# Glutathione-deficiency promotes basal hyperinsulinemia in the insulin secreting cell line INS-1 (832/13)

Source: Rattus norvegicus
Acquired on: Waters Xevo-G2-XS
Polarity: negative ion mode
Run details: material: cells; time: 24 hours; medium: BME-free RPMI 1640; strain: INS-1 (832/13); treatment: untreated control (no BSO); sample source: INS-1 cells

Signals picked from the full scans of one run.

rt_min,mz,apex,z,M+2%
0.35,248.973,1.0e5,-,-
0.36,239.068,1.7e5,1,-
0.38,346.976,1.8e6,1,-
0.38,368.980,1.1e6,1,-
0.38,280.986,3.5e5,1,-
0.39,421.227,7.0e5,1,5
0.40,188.010,1.7e5,-,-
0.40,187.146,1.4e5,-,-
0.41,293.180,7.0e5,1,3
0.41,279.163,3.2e5,1,-
0.41,337.208,1.5e5,1,-
0.41,404.221,9.5e4,1,4
0.41,465.308,3.5e6,1,8
0.41,309.176,5.9e5,1,-
0.41,465.525,2.6e5,1,-
0.41,381.238,2.4e5,1,5
0.42,473.286,3.4e6,1,4
0.42,265.149,2.5e6,1,8
0.42,473.503,2.7e5,1,-
0.42,463.288,1.7e5,1,-
0.42,353.204,5.3e5,-,-
0.42,239.068,1.7e5,1,-
0.43,425.261,1.4e5,1,-
0.43,397.228,4.1e5,1,4
0.44,250.144,2.5e5,-,-
0.44,353.214,3.0e5,-,-
0.44,367.230,1.2e5,1,-
0.45,340.206,3.3e6,-,-
0.45,341.201,1.1e6,1,-
0.45,339.386,9.4e5,-,-
0.45,687.376,1.7e5,1,-
0.45,441.254,1.5e5,1,5
0.45,226.021,1.5e5,-,-
0.45,339.206,6.3e6,-,-
0.45,327.187,3.0e6,1,-
0.45,325.601,7.0e5,-,-
0.45,673.361,3.7e5,1,12
0.45,326.524,3.4e5,-,-
0.45,327.517,2.2e5,-,-
0.45,417.213,1.6e5,1,-
